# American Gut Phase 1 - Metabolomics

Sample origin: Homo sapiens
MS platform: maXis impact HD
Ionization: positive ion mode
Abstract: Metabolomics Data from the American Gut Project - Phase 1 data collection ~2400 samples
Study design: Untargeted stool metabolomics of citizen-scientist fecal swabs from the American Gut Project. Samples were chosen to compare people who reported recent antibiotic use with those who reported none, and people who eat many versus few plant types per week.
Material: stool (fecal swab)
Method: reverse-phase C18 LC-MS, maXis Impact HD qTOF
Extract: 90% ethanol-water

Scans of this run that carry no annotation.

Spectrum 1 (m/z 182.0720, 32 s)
84.9579 | 13.2; 113.9620 | 14.8; 119.0492 | 9.6; 119.0721 | 10.6; 123.0415 | 13.2; 124.0501 | 12.5; 136.0746 | 35.7; 141.9572 | 45.0; 159.9665 | 31.8; 165.0549 | 100.0

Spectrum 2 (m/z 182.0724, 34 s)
97.9681 | 13.0; 113.9659 | 12.3; 123.0414 | 9.3; 136.0738 | 61.5; 141.9576 | 23.5; 147.0417 | 12.0; 157.9729 | 21.1; 159.9690 | 56.4; 165.0556 | 100.0; 177.9788 | 9.1

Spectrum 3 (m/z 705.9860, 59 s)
255.8127 | 6.6; 393.2140 | 6.0; 431.7141 | 7.1; 533.0385 | 7.1; 595.6919 | 7.3; 602.0284 | 23.0; 644.0099 | 100.0; 645.0143 | 18.5; 646.0339 | 10.6; 705.9820 | 63.6

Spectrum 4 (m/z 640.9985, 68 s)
247.9363 | 39.3; 268.9915 | 31.8; 339.1534 | 27.1; 403.1478 | 26.2; 421.9769 | 28.0; 509.0702 | 27.1; 536.8169 | 30.8; 602.0226 | 100.0; 631.6091 | 28.0; 640.9965 | 71.0

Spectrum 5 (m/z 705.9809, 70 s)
245.9356 | 11.1; 549.9016 | 12.0; 602.0191 | 20.5; 603.0182 | 11.1; 622.0412 | 15.5; 644.0085 | 100.0; 645.0262 | 10.8; 646.0257 | 13.5; 704.1474 | 12.0; 705.9879 | 62.5

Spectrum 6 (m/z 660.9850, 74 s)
138.1024 | 76.9; 245.9717 | 69.2; 488.9570 | 100.0; 517.8488 | 82.0; 568.3406 | 89.7; 570.8486 | 89.7; 580.3913 | 66.6; 602.0059 | 87.1; 629.7511 | 69.2; 657.9892 | 74.3

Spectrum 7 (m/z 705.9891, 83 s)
84.9546 | 6.0; 538.0237 | 5.5; 606.8483 | 7.0; 616.7400 | 5.5; 622.0080 | 10.0; 623.0281 | 6.6; 644.0150 | 100.0; 645.0167 | 9.8; 684.0642 | 6.0; 684.9554 | 5.8

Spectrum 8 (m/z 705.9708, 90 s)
252.8866 | 7.6; 538.8935 | 7.4; 571.8359 | 7.9; 602.0150 | 16.1; 603.0392 | 12.2; 622.0397 | 17.0; 627.8928 | 10.8; 644.0127 | 100.0; 644.9976 | 12.2; 705.9784 | 65.1

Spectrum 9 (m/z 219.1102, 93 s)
102.0531 | 47.8; 154.0861 | 34.8; 172.1225 | 34.8; 176.9334 | 31.9; 177.0049 | 52.2; 178.9234 | 49.3; 186.9209 | 33.4; 200.9743 | 26.1; 205.9373 | 53.6; 217.1060 | 100.0

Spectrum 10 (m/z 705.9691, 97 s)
394.2025 | 7.7; 435.9735 | 6.7; 436.0486 | 6.5; 518.0076 | 10.3; 602.0201 | 13.0; 614.3181 | 6.7; 623.0487 | 9.6; 643.9599 | 8.7; 644.0139 | 100.0; 645.0129 | 10.3

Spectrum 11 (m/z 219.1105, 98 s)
152.9578 | 30.3; 177.9654 | 14.7; 196.0204 | 25.7; 197.0679 | 18.4; 212.9493 | 23.9; 217.1045 | 72.5; 219.1105 | 100.0

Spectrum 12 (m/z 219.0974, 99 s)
134.9575 | 17.5; 194.9455 | 33.6; 202.0721 | 20.3; 210.0527 | 20.3; 217.1057 | 100.0

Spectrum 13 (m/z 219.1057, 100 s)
128.9862 | 16.6; 177.0085 | 22.3; 191.0565 | 20.1; 196.9320 | 14.4; 217.1022 | 100.0

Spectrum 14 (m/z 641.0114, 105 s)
252.8281 | 42.9; 306.9406 | 44.9; 393.9761 | 49.0; 538.0338 | 51.0; 584.2662 | 59.2; 596.9111 | 57.2; 601.9977 | 77.6; 602.0320 | 100.0; 619.9524 | 46.9; 628.4964 | 71.4

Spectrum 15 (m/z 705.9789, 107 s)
319.8117 | 10.9; 602.0222 | 26.2; 622.0223 | 9.6; 637.8905 | 10.9; 644.0130 | 100.0; 644.1329 | 12.1; 645.0143 | 14.1; 646.0141 | 9.3; 688.0159 | 11.8; 705.9848 | 32.0

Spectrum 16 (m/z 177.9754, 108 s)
84.9601 | 34.8; 112.9896 | 29.2; 119.0503 | 100.0; 120.0520 | 22.5; 122.0184 | 24.7; 131.0031 | 28.1

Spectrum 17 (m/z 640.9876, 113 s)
173.0205 | 52.9; 270.0398 | 44.1; 271.9338 | 54.4; 394.9695 | 55.9; 399.8475 | 48.5; 519.9927 | 50.0; 582.0306 | 45.6; 602.0213 | 100.0; 606.6211 | 50.0; 609.9288 | 44.1

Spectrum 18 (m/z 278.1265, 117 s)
136.0752 | 17.6; 163.0844 | 17.6; 218.8954 | 21.4; 233.0728 | 19.8; 246.0565 | 17.6; 259.1176 | 100.0; 260.0978 | 18.1; 260.1170 | 19.2; 266.0052 | 18.1; 278.1297 | 37.4

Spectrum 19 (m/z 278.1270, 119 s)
116.0699 | 24.9; 121.0990 | 10.9; 164.9870 | 14.8; 209.0189 | 12.2; 236.9346 | 19.2; 259.1134 | 100.0; 262.0009 | 13.1; 265.1699 | 11.3; 272.1097 | 15.7; 278.1295 | 66.8

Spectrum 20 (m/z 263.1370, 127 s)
261.1303 | 100.0; 263.1363 | 31.0

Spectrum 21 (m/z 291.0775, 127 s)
115.0070 | 30.5; 151.0259 | 16.1; 177.0408 | 18.7; 221.0298 | 11.5; 244.9714 | 8.9; 251.0860 | 8.9; 275.9228 | 8.9; 289.0546 | 14.9; 289.0897 | 100.0; 291.0784 | 37.9

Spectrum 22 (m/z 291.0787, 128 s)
75.0452 | 5.7; 124.0832 | 5.7; 143.0008 | 5.7; 184.0973 | 6.1; 229.0864 | 6.1; 272.9305 | 8.7; 278.0542 | 6.5; 289.0161 | 6.9; 289.0907 | 100.0; 291.0816 | 41.1

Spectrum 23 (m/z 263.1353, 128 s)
261.1300 | 100.0; 263.1362 | 42.5

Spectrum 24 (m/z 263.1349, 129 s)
179.0059 | 4.1; 261.1313 | 100.0; 263.1372 | 36.6

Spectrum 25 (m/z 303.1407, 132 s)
114.9681 | 8.1; 188.0246 | 7.5; 189.1097 | 7.2; 209.0738 | 11.9; 245.1277 | 8.1; 256.1085 | 9.0; 256.1541 | 7.8; 257.0427 | 7.0; 299.9976 | 8.1; 303.1393 | 100.0

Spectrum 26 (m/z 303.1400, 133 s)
103.0346 | 8.7; 117.0685 | 6.0; 182.0604 | 10.0; 236.9980 | 5.7; 249.1543 | 6.0; 267.1157 | 6.5; 278.9677 | 10.0; 301.1710 | 14.1; 301.2013 | 8.4; 303.1399 | 100.0

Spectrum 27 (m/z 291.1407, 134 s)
153.0931 | 7.6; 163.0379 | 10.2; 207.1667 | 8.9; 245.0242 | 8.9; 259.1166 | 37.5; 262.9169 | 7.6; 268.8981 | 7.9; 277.0504 | 7.9; 289.1212 | 8.9; 291.1428 | 100.0

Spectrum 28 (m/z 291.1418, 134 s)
139.0540 | 7.4; 183.0887 | 7.6; 212.9868 | 7.1; 229.9329 | 6.5; 233.0082 | 6.3; 259.1199 | 18.8; 261.0752 | 6.5; 267.9969 | 6.5; 268.8921 | 7.1; 291.1413 | 100.0

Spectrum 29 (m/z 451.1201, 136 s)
124.9988 | 7.0; 178.9698 | 11.3; 199.0564 | 9.2; 215.0735 | 10.4; 291.0422 | 8.6; 331.1736 | 9.2; 347.1746 | 7.3; 374.0395 | 8.0; 449.1058 | 9.2; 451.1218 | 100.0

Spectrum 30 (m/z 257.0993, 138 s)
166.9797 | 7.8; 178.9468 | 8.4; 213.1431 | 16.4; 235.0437 | 5.7; 250.9402 | 6.9; 251.0163 | 6.3; 257.1008 | 100.0

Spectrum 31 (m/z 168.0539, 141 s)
84.9594 | 4.2; 118.0308 | 3.2; 125.9853 | 6.3; 126.0447 | 10.4; 126.9719 | 6.4; 127.9701 | 4.6; 139.0539 | 6.1; 146.0390 | 9.1; 148.0565 | 16.6; 168.0536 | 100.0

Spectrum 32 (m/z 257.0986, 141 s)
120.8314 | 5.0; 133.0844 | 5.1; 140.0697 | 4.0; 142.0872 | 3.9; 145.0348 | 4.2; 196.0981 | 5.4; 198.9934 | 5.9; 212.0358 | 3.4; 239.1385 | 6.8; 257.1009 | 100.0

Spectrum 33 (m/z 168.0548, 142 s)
84.9576 | 12.0; 117.0396 | 4.0; 126.0428 | 11.2; 139.0561 | 20.6; 147.0626 | 4.8; 148.0573 | 31.3; 158.9717 | 4.5; 158.9960 | 6.2; 160.0586 | 7.2; 168.0548 | 100.0

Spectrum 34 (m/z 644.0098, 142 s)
90.9778 | 6.6; 245.0119 | 6.6; 273.9170 | 6.4; 307.1922 | 9.0; 458.5242 | 7.2; 603.0864 | 7.9; 639.9719 | 8.3; 641.0051 | 17.1; 642.3356 | 6.6; 644.0090 | 100.0

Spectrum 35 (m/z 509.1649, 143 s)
143.0383 | 11.8; 175.1465 | 10.0; 187.1008 | 9.7; 238.0147 | 8.2; 327.2002 | 16.2; 349.1288 | 9.4; 351.0085 | 8.2; 371.0078 | 8.2; 493.1416 | 9.1; 509.1617 | 100.0

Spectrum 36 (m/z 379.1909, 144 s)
141.9760 | 4.7; 181.0686 | 4.5; 227.2047 | 5.8; 239.1411 | 4.8; 248.1389 | 4.5; 303.1617 | 5.0; 339.0375 | 6.1; 361.1468 | 13.0; 377.1382 | 19.3; 379.1939 | 100.0

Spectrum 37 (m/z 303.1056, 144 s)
122.0118 | 3.4; 147.0999 | 2.9; 194.9462 | 4.0; 220.8550 | 2.9; 223.0214 | 3.4; 253.0609 | 3.7; 259.0780 | 3.4; 276.9547 | 3.4; 283.0296 | 3.4; 303.1056 | 100.0

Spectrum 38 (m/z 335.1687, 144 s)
89.0605 | 5.0; 138.1167 | 6.3; 205.0950 | 5.4; 217.0960 | 6.1; 227.2076 | 5.6; 230.0616 | 6.3; 303.1382 | 45.0; 310.9229 | 7.2; 333.1260 | 14.0; 335.1677 | 100.0

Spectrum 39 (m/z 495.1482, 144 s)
96.0914 | 5.1; 289.0835 | 5.2; 299.0990 | 5.6; 306.1708 | 5.6; 325.9997 | 5.2; 347.1707 | 7.7; 375.2089 | 5.1; 426.2719 | 6.8; 475.1814 | 6.6; 495.1447 | 100.0

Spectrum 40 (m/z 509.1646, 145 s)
111.0439 | 7.8; 133.0853 | 8.4; 136.9909 | 8.6; 198.0877 | 9.9; 237.0732 | 11.7; 347.0966 | 8.1; 391.0261 | 8.1; 430.5268 | 7.8; 493.1080 | 7.8; 509.1583 | 100.0

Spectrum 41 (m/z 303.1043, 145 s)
106.0526 | 5.8; 144.0795 | 4.8; 159.0284 | 5.5; 180.0700 | 5.4; 205.1059 | 5.7; 219.1358 | 4.8; 231.0841 | 24.3; 261.9918 | 4.6; 281.0417 | 4.3; 303.1049 | 100.0

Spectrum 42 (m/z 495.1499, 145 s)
91.0556 | 6.7; 169.0626 | 7.4; 205.0079 | 5.8; 303.1063 | 6.5; 375.1937 | 11.2; 376.2016 | 18.7; 432.9563 | 6.3; 435.8638 | 6.1; 460.7787 | 7.0; 495.1465 | 100.0

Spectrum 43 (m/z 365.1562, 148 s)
363.1621 | 100.0; 365.1586 | 58.3

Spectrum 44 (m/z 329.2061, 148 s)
89.0592 | 100.0; 90.0619 | 7.1; 133.0854 | 94.6; 134.0885 | 7.1; 177.1120 | 43.5; 178.1171 | 5.9; 221.1374 | 7.2; 239.1490 | 9.4; 283.1739 | 8.6; 327.2009 | 87.9

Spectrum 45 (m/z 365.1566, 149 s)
305.1583 | 11.5; 363.1626 | 100.0; 365.1587 | 21.2

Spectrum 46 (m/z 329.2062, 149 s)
89.0593 | 100.0; 90.0622 | 6.3; 133.0857 | 98.8; 134.0885 | 8.0; 177.1118 | 43.3; 221.1387 | 9.7; 239.1501 | 6.6; 283.1749 | 6.9; 327.2007 | 85.8; 329.2076 | 5.9

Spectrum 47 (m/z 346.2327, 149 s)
89.0592 | 40.9; 133.0853 | 42.4; 134.0882 | 5.3; 177.1121 | 15.9; 283.1741 | 4.2; 327.2016 | 100.0; 328.2045 | 33.8; 329.2054 | 5.3; 344.2290 | 4.7

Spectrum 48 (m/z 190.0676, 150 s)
100.9890 | 7.4; 125.9651 | 7.0; 139.0494 | 14.9; 161.0371 | 7.7; 161.0642 | 55.2; 167.9837 | 4.9; 168.0556 | 8.9; 169.0537 | 5.3; 177.0394 | 5.1; 190.0664 | 100.0

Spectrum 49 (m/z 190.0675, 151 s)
103.8763 | 5.3; 126.0443 | 5.5; 139.0530 | 7.0; 146.0370 | 6.5; 148.0597 | 12.2; 161.0640 | 58.3; 163.0343 | 6.5; 168.0560 | 5.7; 186.9873 | 5.0; 190.0678 | 100.0

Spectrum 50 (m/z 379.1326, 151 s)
319.1375 | 13.7; 320.1389 | 8.0; 377.1417 | 100.0; 379.1292 | 34.6

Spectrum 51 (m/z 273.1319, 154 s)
105.0679 | 6.9; 120.0821 | 9.0; 123.1098 | 6.0; 140.1436 | 7.2; 158.0922 | 5.7; 163.0758 | 6.3; 208.1315 | 9.3; 250.8979 | 5.4; 257.1207 | 5.7; 273.1316 | 100.0

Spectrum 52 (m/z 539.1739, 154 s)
131.0577 | 6.6; 176.0290 | 6.6; 229.0750 | 12.9; 331.1611 | 6.1; 355.0992 | 6.8; 379.1881 | 9.8; 419.2185 | 11.5; 490.8286 | 7.2; 520.2455 | 6.1; 539.1722 | 100.0

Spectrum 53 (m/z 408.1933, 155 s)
149.0337 | 3.7; 161.0612 | 3.5; 253.0079 | 3.9; 268.0642 | 3.4; 275.1087 | 4.8; 305.1543 | 5.5; 319.1313 | 5.6; 331.1697 | 9.0; 363.1618 | 21.7; 408.1918 | 100.0

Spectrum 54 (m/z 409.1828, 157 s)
407.1875 | 100.0; 409.1844 | 57.7

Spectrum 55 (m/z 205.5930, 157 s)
107.0381 | 5.1; 139.0523 | 15.2; 145.0166 | 15.9; 152.0597 | 5.3; 161.0661 | 59.8; 162.0706 | 8.6; 163.0270 | 11.8; 181.0450 | 5.3; 183.0782 | 100.0; 189.0433 | 12.3

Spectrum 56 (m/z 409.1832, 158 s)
349.1828 | 8.3; 407.1885 | 100.0; 409.1869 | 16.7

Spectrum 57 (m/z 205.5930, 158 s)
126.0423 | 26.3; 127.0073 | 10.1; 139.0515 | 31.6; 145.0161 | 25.0; 161.0641 | 89.2; 163.0274 | 32.0; 174.0744 | 27.5; 181.0379 | 45.9; 183.0779 | 100.0; 185.0718 | 15.8

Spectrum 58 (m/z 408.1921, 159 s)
349.1827 | 53.9; 350.1859 | 11.3; 408.1915 | 100.0

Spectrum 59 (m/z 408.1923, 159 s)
349.1826 | 60.1; 350.1877 | 9.1; 408.1918 | 100.0

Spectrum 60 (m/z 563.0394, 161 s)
293.0140 | 100.0; 294.0163 | 13.3; 295.0108 | 12.0; 481.2607 | 18.0
